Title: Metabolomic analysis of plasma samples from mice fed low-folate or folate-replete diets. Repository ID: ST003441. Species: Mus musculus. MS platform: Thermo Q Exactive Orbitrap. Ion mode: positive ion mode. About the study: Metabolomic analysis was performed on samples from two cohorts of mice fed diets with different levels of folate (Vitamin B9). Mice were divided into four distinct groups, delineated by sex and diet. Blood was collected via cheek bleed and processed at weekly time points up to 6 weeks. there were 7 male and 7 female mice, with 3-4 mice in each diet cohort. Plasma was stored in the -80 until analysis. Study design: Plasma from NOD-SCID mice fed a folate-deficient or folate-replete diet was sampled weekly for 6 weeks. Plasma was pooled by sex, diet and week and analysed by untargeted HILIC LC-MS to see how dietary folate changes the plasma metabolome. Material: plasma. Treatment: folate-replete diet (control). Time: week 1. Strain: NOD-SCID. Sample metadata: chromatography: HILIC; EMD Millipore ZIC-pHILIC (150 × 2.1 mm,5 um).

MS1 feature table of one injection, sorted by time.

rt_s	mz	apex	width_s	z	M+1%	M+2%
3	103.087	2.5e5	5	-	-	-
12	103.087	3.8e5	5	-	-	-
17	103.087	5.6e5	5	-	-	-
17	151.098	3.0e5	5	-	-	-
17	111.092	2.4e5	4	-	-	-
17	142.097	1.3e5	5	-	-	-
19	212.179	9.2e4	15	-	-	-
22	135.097	2.2e5	8	-	-	-
28	146.980	1.1e6	18	-	-	-
30	95.060	9.0e5	16	-	-	-
30	103.087	8.5e5	4	-	-	-
30	126.103	8.4e5	6	-	-	-
30	151.098	5.0e5	4	-	-	-
30	111.092	4.6e5	7	-	-	-
30	153.113	3.9e5	7	-	-	-
30	110.071	3.8e5	5	-	-	-
30	122.071	3.0e5	5	-	-	-
30	172.072	2.5e5	7	-	-	-
30	128.082	2.3e5	6	-	-	-
30	125.082	2.2e5	5	-	-	-
30	137.082	2.1e5	6	-	-	-
30	84.056	1.5e5	6	-	-	-
30	138.103	1.3e5	6	-	-	-
30	163.098	1.2e5	6	-	-	-
30	87.055	9.4e4	28	-	-	-
38	103.087	5.7e5	7	-	-	-
38	101.071	3.7e5	5	-	-	-
40	146.980	1.1e6	6	-	-	-
46	98.071	5.1e5	7	-	-	-
46	151.098	2.4e5	17	-	-	-
53	101.060	1.2e6	10	-	-	-
53	212.105	2.4e5	33	-	-	-
53	135.107	2.3e5	19	-	-	-
54	212.175	1.3e5	10	-	-	-
54	238.199	1.3e5	51	-	-	-
65	135.143	1.4e5	64	-	-	-
66	235.913	2.0e5	62	-	-	-
69	101.060	1.2e6	41	-	-	-
70	153.114	1.8e5	10	-	-	-
70	122.071	1.7e5	10	-	-	-
71	112.087	1.2e6	54	-	-	-
71	103.087	4.5e5	8	-	-	-
71	149.082	9.8e4	18	-	-	-
71	138.103	9.0e4	8	-	-	-
72	182.085	1.1e5	11	-	-	-
73	135.096	2.2e5	31	-	-	-
76	212.106	2.5e5	25	-	-	-
76	135.107	2.1e5	27	-	-	-
76	135.061	1.2e5	51	-	-	-
76	136.107	1.0e5	21	-	-	-
77	95.060	8.9e5	23	-	-	-
77	252.049	9.0e4	13	-	-	-
78	211.181	1.2e5	37	-	-	-
81	233.915	2.1e5	76	-	-	-
84	212.109	1.1e5	21	-	-	-
84	135.109	8.7e4	36	-	-	-
86	151.097	3.2e5	5	-	-	-
86	128.082	2.2e5	5	-	-	-
88	897.772	9.0e4	36	-	-	-
90	599.503	1.1e6	9	1	44	-
90	876.558	1.1e6	7	1	52	-
90	103.087	6.3e5	9	-	-	-
90	625.517	5.9e5	6	1	46	-
90	575.504	3.5e5	9	-	-	-
92	902.573	7.9e5	8	-	-	-
92	731.032	4.4e5	8	-	-	-
92	860.536	3.5e5	7	-	-	-
92	682.538	3.3e5	6	-	-	-
92	634.539	3.1e5	9	-	-	-
92	337.274	2.8e5	5	-	-	-
93	614.446	7.4e5	8	2	57	-
93	701.509	7.1e5	15	-	-	-
93	760.052	5.5e5	6	-	-	-
93	654.331	5.5e5	8	-	-	-
93	748.525	5.2e5	7	-	-	-
93	585.426	3.6e5	8	-	-	-
93	767.541	3.1e5	10	-	-	-
94	643.467	8.2e5	8	2	84	-
94	792.551	8.1e5	15	1	56	-
94	92.843	6.7e5	21	-	-	-
94	819.607	4.9e5	8	-	-	-
94	782.084	4.9e5	9	-	-	-
94	767.575	4.4e5	16	-	-	-
94	684.200	4.2e5	10	-	-	-
94	90.289	3.8e5	16	-	-	-
94	92.284	3.5e5	10	-	-	-
94	672.271	3.4e5	6	-	-	-
94	92.283	2.1e5	8	-	-	-
95	860.613	1.1e6	24	-	-	-
95	731.539	6.1e5	21	-	-	-
95	491.875	5.3e5	7	-	-	-
95	511.882	5.0e5	6	-	-	-
95	685.201	4.8e5	5	-	-	-
95	658.292	4.5e5	6	-	-	-
95	429.372	4.4e5	12	-	-	-
95	811.105	3.9e5	8	-	-	-
95	226.180	3.7e5	6	-	-	-
95	92.619	3.3e5	13	-	-	-
95	656.526	2.5e5	9	-	-	-
95	92.396	2.2e5	5	-	-	-
96	89.953	1.2e6	17	-	-	-
96	89.728	1.1e6	18	-	-	-
96	758.623	1.1e6	7	-	-	-
96	754.536	9.9e5	13	-	-	-
96	674.285	8.8e5	9	-	-	-
96	794.566	7.6e5	16	-	-	-
96	672.488	6.8e5	13	2	85	-
96	807.649	6.3e5	10	-	-	-
96	92.620	6.3e5	16	-	-	-
96	753.563	5.7e5	10	-	-	-
96	758.011	5.1e5	10	-	-	-
96	86.839	3.8e5	15	-	-	-
96	742.537	3.5e5	17	-	-	-
96	84.172	3.5e5	6	-	-	-
96	676.302	3.3e5	7	-	-	-
97	92.508	1.2e6	17	-	-	-
97	86.727	8.3e5	9	-	-	-
97	790.573	7.3e5	18	1	54	-
97	87.173	6.3e5	18	-	-	-
97	371.101	6.3e5	5	-	-	-
97	89.394	3.6e5	8	-	-	-
97	84.731	3.3e5	9	-	-	-
98	766.572	1.1e6	25	-	-	-
98	818.603	1.0e6	16	-	-	-
98	858.593	1.0e6	14	-	-	-
98	92.844	9.6e5	16	-	-	-
98	778.535	8.0e5	20	1	78	-
98	740.522	6.5e5	10	-	-	-
98	702.010	6.0e5	10	-	-	-
98	878.568	5.8e5	13	-	-	-
98	92.731	5.5e5	9	-	-	-
98	430.379	5.2e5	12	-	-	-
98	223.064	4.5e5	13	-	-	-
98	90.401	3.4e5	10	-	-	-
98	201.641	3.3e5	10	-	-	-
100	768.551	1.1e6	17	1	45	-
100	265.252	1.0e6	13	-	-	-
100	793.591	9.5e5	18	-	-	-
100	744.586	8.6e5	19	-	-	-
100	766.536	7.7e5	21	-	-	-
100	84.061	7.6e5	18	-	-	-
100	491.374	7.4e5	9	-	-	-
100	861.616	6.9e5	13	1	76	-
100	189.641	5.3e5	23	-	-	-
100	92.507	4.7e5	25	-	-	-
100	755.539	4.7e5	8	-	-	-
100	84.059	4.3e5	18	-	-	-
100	281.247	4.1e5	7	-	-	-
100	78.174	2.4e5	11	-	-	-
101	90.290	8.2e5	14	-	-	-
101	771.571	8.1e5	15	-	-	-
101	759.499	7.5e5	10	-	-	-
101	86.727	7.2e5	6	-	-	-
101	745.556	7.1e5	20	-	-	-
101	415.210	4.1e5	10	-	-	-
101	84.731	3.9e5	21	-	-	-
101	818.566	3.9e5	12	-	-	-
101	355.284	3.6e5	8	-	-	-
101	189.892	3.1e5	7	-	-	-
102	689.557	6.1e5	10	-	-	-
102	650.438	6.1e5	9	-	-	-
102	305.247	5.9e5	14	-	-	-
102	678.468	5.7e5	15	-	-	-
102	399.250	5.2e5	15	-	-	-
102	81.394	3.0e5	16	-	-	-
103	801.617	1.1e6	14	-	-	-
103	279.232	8.3e5	14	-	-	-
103	90.176	7.0e5	16	-	-	-
103	311.314	6.8e5	11	-	-	-
103	245.226	6.3e5	16	-	-	-
103	84.506	5.4e5	25	-	-	-
103	247.242	5.2e5	8	-	-	-
103	297.082	4.1e5	9	-	-	-
104	254.248	9.6e5	15	-	-	-
104	267.172	8.2e5	9	-	-	-
104	315.174	7.6e5	14	-	-	-
104	820.618	7.1e5	18	-	-	-
104	98.984	6.2e5	28	-	-	-
104	90.401	4.1e5	15	-	-	-
104	87.623	3.9e5	21	-	-	-
104	109.101	3.6e5	10	-	-	-
105	329.005	6.7e5	16	-	-	-
105	284.294	5.9e5	13	-	-	-
106	278.248	1.1e6	16	-	-	-
106	303.231	9.8e5	15	-	-	-
106	824.613	8.4e5	16	-	-	-
106	321.242	7.8e5	18	-	-	-
106	453.368	7.6e5	16	-	-	-
106	327.008	6.5e5	16	-	-	-
106	186.077	4.2e5	8	-	-	-
108	87.398	1.2e6	45	-	-	-
108	171.138	8.6e5	11	-	-	-
108	299.139	8.4e5	9	-	-	-
108	296.258	5.6e5	9	-	-	-
108	428.373	4.7e5	5	-	-	-
108	87.621	4.4e5	22	-	-	-
109	813.679	6.4e5	97	-	-	-
109	118.086	4.8e5	8	-	-	-
109	578.417	4.5e5	11	-	-	-
110	746.603	7.9e5	23	-	-	-
111	539.390	8.6e5	24	-	-	-
111	496.053	8.2e5	9	-	-	-
111	80.049	5.9e5	17	-	-	-
111	86.095	4.6e5	16	-	-	-
112	97.101	1.1e6	11	-	-	-
112	536.372	9.8e5	11	-	-	-
112	566.323	8.6e5	24	-	-	-
112	158.154	8.6e5	10	-	-	-
112	87.509	7.9e5	34	-	-	-
112	650.396	7.6e5	9	-	-	-
112	90.290	6.4e5	5	-	-	-
112	510.392	5.6e5	10	-	-	-
112	82.065	4.6e5	6	-	-	-
112	101.096	4.5e5	5	-	-	-
113	90.177	1.1e6	7	-	-	-
113	296.131	1.1e6	11	-	-	-
113	479.296	8.4e5	23	-	-	-
113	524.689	5.5e5	11	-	-	-
114	572.370	1.2e6	24	-	-	-
114	478.320	1.0e6	9	-	-	-
114	398.326	8.3e5	13	-	-	-
114	166.063	6.1e5	28	-	-	-
116	251.185	1.1e6	9	-	-	-
116	372.310	8.5e5	24	-	-	-
116	255.159	7.0e5	9	-	-	-
116	113.060	3.2e5	9	-	-	-
117	564.358	1.1e6	11	-	-	-
117	124.083	9.0e5	21	-	-	-
117	520.654	8.4e5	18	-	-	-
117	104.107	7.9e5	24	-	-	-
117	71.072	6.6e5	15	-	-	-
117	130.587	3.7e5	23	-	-	-
118	163.133	8.3e5	9	-	-	-
118	424.342	7.0e5	22	-	-	-
118	479.334	6.7e5	11	-	-	-
118	608.386	4.6e5	9	-	-	-
119	370.295	1.0e6	15	-	-	-
119	254.211	7.6e5	9	-	-	-
119	455.296	7.0e5	20	-	-	-
119	520.020	6.1e5	16	-	-	-
120	269.099	1.2e6	24	-	-	-
120	184.069	9.8e5	8	-	-	-
120	365.300	6.8e5	18	-	-	-
120	233.102	5.9e5	7	-	-	-
120	265.180	4.1e5	8	-	-	-
121	478.331	1.1e6	7	-	-	-
121	496.630	1.1e6	14	-	-	-
121	104.105	9.2e5	26	-	-	-
121	480.344	5.9e5	21	-	-	-
123	166.144	1.1e6	9	-	-	-
123	323.206	8.1e5	8	-	-	-
123	540.366	7.3e5	18	-	-	-
123	344.279	5.1e5	12	-	-	-
123	109.101	4.5e5	16	-	-	-
124	179.128	9.0e5	7	-	-	-
124	343.295	8.5e5	13	-	-	-
124	216.196	8.0e5	13	-	-	-
124	89.842	6.2e5	10	-	-	-
124	478.312	5.0e5	10	-	-	-
125	208.170	1.1e6	7	-	-	-
125	496.046	7.3e5	9	-	-	-
125	211.144	6.7e5	13	-	-	-
125	181.159	5.7e5	8	-	-	-
125	299.139	3.9e5	12	-	-	-
126	200.128	9.5e5	7	-	-	-
126	163.148	7.5e5	8	-	-	-
126	628.537	4.9e5	59	-	-	-
126	586.273	4.7e5	10	-	-	-
126	214.180	4.0e5	9	-	-	-
126	428.373	3.4e5	21	-	-	-
127	193.143	1.2e6	9	-	-	-
127	124.112	4.1e5	6	-	-	-
127	167.107	3.5e5	13	-	-	-
128	91.075	1.1e6	8	-	-	-
128	107.070	1.1e6	12	-	-	-
128	157.083	9.9e5	7	-	-	-
128	158.118	9.4e5	9	-	-	-
128	135.094	9.2e5	8	-	-	-
128	277.181	7.9e5	7	-	-	-
128	593.333	7.8e5	6	-	-	-
128	135.083	5.0e5	6	-	-	-
128	86.060	4.9e5	14	-	-	-
128	135.120	4.4e5	6	-	-	-
128	795.607	3.3e5	19	-	-	-
128	240.232	2.6e5	10	-	-	-
129	190.144	9.8e5	7	-	-	-
129	83.060	9.0e5	22	-	-	-
129	316.248	5.2e5	10	-	-	-
131	135.061	1.0e6	8	-	-	-
131	135.109	8.3e5	8	-	-	-
131	106.086	6.2e5	12	-	-	-
131	279.159	5.4e5	211	-	-	-
131	166.063	2.8e5	15	-	-	-
131	89.082	2.6e5	5	-	-	-
132	230.175	1.2e6	6	-	-	-
132	177.112	1.1e6	14	-	-	-
132	314.232	1.1e6	6	-	-	-
132	184.170	1.0e6	15	-	-	-
132	240.159	7.1e5	7	-	-	-
132	214.144	7.1e5	6	-	-	-
132	200.145	6.8e5	21	-	-	-
132	152.107	6.7e5	8	-	-	-
132	202.107	6.4e5	5	-	-	-
132	290.232	5.9e5	7	-	-	-
132	360.362	5.7e5	24	-	-	-
132	905.592	5.0e5	57	-	-	-
132	85.065	5.0e5	3	-	-	-
132	223.169	4.5e5	6	-	-	-
132	128.107	3.9e5	41	-	-	-
132	241.180	3.8e5	6	-	-	-
132	170.154	3.5e5	7	-	-	-
132	118.065	3.3e5	29	-	-	-
133	92.008	1.2e6	12	-	-	-
133	288.217	7.8e5	5	-	-	-
133	462.197	7.8e5	5	-	-	-
133	402.233	7.8e5	3	-	-	-
133	307.238	6.7e5	23	-	-	-
133	92.083	5.4e5	10	-	-	-
133	323.269	5.0e5	18	-	-	-
133	440.240	4.9e5	5	-	-	-
133	744.588	4.4e5	15	-	-	-
133	197.128	4.2e5	15	-	-	-
133	258.170	4.1e5	5	-	-	-
133	185.128	4.0e5	7	-	-	-
133	824.614	3.5e5	12	-	-	-
133	92.602	3.5e5	9	-	-	-
133	791.623	3.4e5	17	-	-	-
133	858.596	3.4e5	12	-	-	-
133	92.638	3.4e5	10	-	-	-
133	92.600	3.3e5	8	-	-	-
133	796.617	3.2e5	26	-	-	-
133	92.044	3.0e5	13	-	-	-
133	92.844	2.9e5	14	-	-	-
133	92.120	2.9e5	8	-	-	-
133	92.675	2.5e5	8	-	-	-
133	92.508	1.9e5	20	-	-	-
134	92.045	8.0e5	12	-	-	-
134	158.081	7.3e5	48	-	-	-
134	286.201	5.1e5	8	-	-	-
134	168.065	5.1e5	15	-	-	-
134	812.670	4.0e5	10	-	-	-
134	91.970	4.0e5	10	-	-	-
134	705.580	3.8e5	46	-	-	-
134	321.253	3.3e5	10	-	-	-
134	87.044	2.5e5	27	-	-	-
135	172.097	1.0e6	26	-	-	-
135	91.971	8.7e5	12	-	-	-
135	84.044	7.4e5	15	-	-	-
135	430.389	7.0e5	43	-	-	-
135	256.131	2.5e5	14	-	-	-
136	87.175	1.1e6	30	-	-	-
136	84.620	6.2e5	49	-	-	-
136	621.313	4.5e5	5	2	50	-
136	92.007	4.3e5	13	-	-	-
136	420.318	3.8e5	14	-	-	-
136	770.566	3.2e5	20	-	-	-
136	90.290	3.1e5	9	-	-	-
136	89.953	2.6e5	21	-	-	-
138	89.842	3.9e5	7	-	-	-
138	87.623	3.3e5	13	-	-	-
138	162.091	3.1e5	22	-	-	-
138	92.676	3.0e5	9	-	-	-
138	231.124	2.7e5	13	-	-	-
138	856.581	2.6e5	16	-	-	-
139	835.074	1.1e6	17	3	172	-
139	208.097	9.8e5	19	-	-	-
139	212.149	5.3e5	13	-	-	-
139	621.564	4.2e5	7	-	-	-
139	887.562	3.6e5	21	-	-	-
139	747.571	2.0e5	17	-	-	-
139	84.731	1.6e5	42	-	-	-
139	199.149	1.5e5	10	-	-	-
139	248.212	1.5e5	9	-	-	-
140	296.241	7.0e5	22	-	-	-
140	740.521	1.9e5	8	-	-	-
140	610.540	1.8e5	10	-	-	-
140	747.607	1.6e5	14	-	-	-
141	158.154	3.7e5	122	-	-	-
141	150.027	2.6e5	29	-	-	-
141	271.238	2.5e5	21	-	-	-
141	840.639	1.9e5	12	-	-	-
142	120.081	1.2e6	28	-	-	-
142	166.086	9.7e5	17	-	-	-
142	293.222	9.3e5	26	-	-	-
142	176.128	9.0e5	15	-	-	-
142	240.084	7.4e5	20	-	-	-
142	155.107	5.7e5	163	-	-	-
142	333.334	4.9e5	42	-	-	-
142	248.170	4.0e5	19	-	-	-
142	186.113	2.7e5	16	-	-	-
142	574.317	2.2e5	23	-	-	-
142	215.094	1.7e5	6	-	-	-
142	190.086	1.2e5	8	-	-	-
143	279.134	5.6e5	37	-	-	-
143	184.133	3.5e5	20	-	-	-
143	785.648	2.7e5	67	-	-	-
143	842.736	2.6e5	12	-	-	-
143	156.102	2.4e5	34	-	-	-
145	251.150	3.8e5	19	-	-	-
145	403.361	3.3e5	13	-	-	-
